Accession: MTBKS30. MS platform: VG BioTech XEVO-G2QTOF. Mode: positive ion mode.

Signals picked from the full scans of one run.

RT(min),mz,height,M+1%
7.52,112.518,2.2e2,-
7.52,113.017,2.0e2,-
7.52,156.990,2.0e2,-
7.52,581.323,1.7e2,-
7.52,186.955,1.5e2,-
7.53,158.963,3.2e2,-
7.53,251.139,1.4e2,-
7.53,223.986,2.2e2,-
7.53,275.203,1.6e2,-
7.54,110.021,3.2e2,-
7.54,130.004,2.1e2,-
7.54,149.930,1.9e2,-
7.54,111.521,4.2e2,-
7.54,251.200,1.6e2,-
7.54,109.520,1.4e2,-
7.54,148.057,1.4e2,-
7.54,167.141,1.3e2,-
7.55,580.327,4.3e2,-
7.55,130.049,2.3e2,-
7.56,435.261,1.7e2,-
7.56,185.153,1.7e2,-
7.56,580.306,1.6e2,-
7.56,113.017,2.3e2,-
7.56,182.962,2.1e2,-
7.57,251.197,1.6e2,-
7.57,213.185,1.5e2,-
7.57,163.037,2.3e2,-
7.57,148.064,1.6e2,-
7.58,110.019,3.3e2,-
7.58,147.930,1.8e2,-
7.58,128.952,1.5e2,-
7.58,102.033,1.3e2,-
7.58,156.992,1.8e2,-
7.60,674.387,1.9e2,-
7.61,158.002,4.3e2,-
7.61,153.133,1.3e2,-
7.61,130.964,1.8e2,-
7.61,190.961,1.7e2,-
7.62,674.366,2.3e2,-
7.62,251.202,1.8e2,-
7.62,140.994,1.7e2,-
7.62,147.931,1.7e2,-
7.62,491.296,2.2e2,25
7.62,153.127,1.6e2,-
7.62,167.142,1.5e2,-
7.62,148.058,1.4e2,-
7.62,675.388,1.4e2,-
7.62,199.169,2.4e2,-
7.62,149.930,1.5e2,-
7.63,90.503,3.6e2,-
7.63,269.207,2.1e2,-
7.63,169.972,1.8e2,-
7.63,223.990,1.8e2,-
7.64,130.007,2.2e2,-
7.64,190.956,1.4e2,-
7.64,497.263,2.6e2,-
7.64,185.154,1.3e2,-
7.64,171.146,1.3e2,-
7.65,141.980,1.6e2,-
7.65,90.507,4.0e2,-
7.65,128.947,2.1e2,-
7.65,295.226,2.0e2,-
7.65,488.295,1.5e2,-
7.66,91.503,1.9e2,-
7.66,169.976,1.9e2,-
7.66,94.046,1.4e2,-
7.66,435.258,1.4e2,-
7.68,156.989,1.9e2,-
7.68,163.037,1.7e2,-
7.68,165.984,1.3e2,-
7.69,169.981,1.9e2,-
7.69,197.152,1.3e2,-
7.69,1004.547,1.3e2,-
7.69,158.985,1.6e2,-
7.69,251.197,1.5e2,-
7.70,1000.567,4.4e2,-
7.70,1004.818,1.3e2,-
7.70,1000.303,1.5e2,100
7.71,153.130,1.4e2,-
7.71,199.166,1.3e2,-
7.71,281.246,2.1e2,-
7.71,269.211,2.1e2,-
7.71,141.985,1.8e2,-
7.72,130.007,3.5e2,-
7.72,147.932,1.8e2,-
7.72,186.957,1.6e2,-
7.72,308.090,1.3e2,-
7.72,110.022,2.0e2,-
7.72,1000.547,1.6e2,-
7.72,1003.583,1.6e2,-
7.74,511.191,3.6e2,47
7.74,113.016,2.1e2,-
7.74,169.973,1.4e2,-
7.74,269.208,2.9e2,-
7.74,1003.812,2.3e2,-
7.75,181.159,1.6e2,-
7.75,130.969,1.4e2,-
7.75,251.199,3.0e2,-
7.76,186.981,2.4e2,-
7.76,251.202,2.4e2,-
7.76,130.006,2.3e2,-
7.76,113.019,2.0e2,-
7.76,295.230,1.4e2,-
7.77,143.038,1.4e2,-
7.77,451.248,2.7e2,-
7.77,130.050,2.2e2,-
7.77,139.984,1.9e2,-
7.77,156.987,1.8e2,-
7.77,1003.333,1.4e2,-
7.78,199.170,2.3e2,-
7.78,197.154,2.0e2,-
7.78,90.510,1.7e2,-
7.79,169.976,2.0e2,-
7.79,269.215,4.1e2,-
7.80,110.020,2.5e2,-
7.80,251.197,2.0e2,-
7.80,1003.825,2.3e2,-
7.80,1003.579,1.9e2,-
7.81,112.519,4.2e2,-
7.81,90.500,1.4e2,-
7.81,186.978,2.1e2,-
7.81,190.958,1.9e2,-
7.82,163.038,2.0e2,-
7.82,181.163,1.8e2,-
7.83,91.503,2.9e2,-
7.83,141.984,1.9e2,-
7.83,213.191,1.3e2,-
7.86,157.998,2.9e2,-
7.86,165.981,1.4e2,-
7.86,295.229,1.9e2,-
7.86,169.979,3.1e2,-
7.86,113.020,2.3e2,-
7.86,223.988,1.8e2,-
7.86,1003.080,1.6e2,-
7.86,156.994,1.3e2,-
7.86,199.171,1.3e2,-
7.87,269.214,2.1e2,-
7.87,153.128,1.7e2,-
7.87,1003.563,1.6e2,116
7.87,188.957,2.1e2,-
7.87,195.992,1.9e2,-
7.88,186.979,2.0e2,-
7.88,140.994,1.7e2,-
7.88,190.953,2.5e2,-
7.89,297.243,1.4e2,-
7.89,149.929,2.1e2,-
7.90,147.933,1.8e2,-
7.90,186.960,1.5e2,-
7.90,113.016,2.6e2,-
7.90,279.230,1.4e2,-
7.90,295.223,1.8e2,-
7.91,251.200,2.0e2,-
7.91,186.984,1.6e2,-
7.91,110.019,2.7e2,-
7.91,190.960,2.1e2,-
7.91,141.983,1.8e2,-
7.91,186.977,1.4e2,-
7.92,91.505,2.5e2,-
7.92,225.186,1.6e2,-
7.92,171.146,1.6e2,-
7.92,130.046,1.3e2,-
7.92,110.022,1.3e2,-
7.92,111.517,1.4e2,-
7.93,112.518,1.9e2,-
7.94,199.166,2.1e2,-
7.94,163.036,1.5e2,-
7.94,128.949,1.5e2,-
7.94,269.214,2.7e2,-
7.94,517.326,2.0e2,-
7.94,149.930,1.8e2,-
7.94,171.150,1.8e2,-
7.94,1003.818,1.5e2,-
7.95,517.346,2.6e2,-
7.95,186.980,2.5e2,-
7.95,167.999,1.5e2,-
7.95,435.249,3.2e2,30
7.95,502.312,3.2e2,26
7.95,123.079,2.8e2,-
7.95,514.308,1.8e2,-
7.95,511.222,1.3e2,-
7.96,979.489,4.2e2,-
7.96,417.238,3.2e2,-
7.96,276.111,1.3e2,-
7.97,125.095,3.0e2,-
7.97,275.604,2.0e2,-
7.97,188.959,1.8e2,-
7.98,91.504,2.9e2,-
7.98,123.082,2.6e2,-
7.98,986.591,2.2e2,-
8.02,149.927,1.3e2,-
8.02,113.017,2.1e2,-
8.02,101.069,1.3e2,-
8.03,158.007,2.0e2,-
8.03,437.268,1.5e2,-
8.03,516.322,2.1e2,-
8.04,223.987,2.6e2,-
8.04,188.954,2.2e2,-
8.04,130.009,1.7e2,-
8.04,153.124,1.5e2,-
8.04,131.533,2.7e2,-
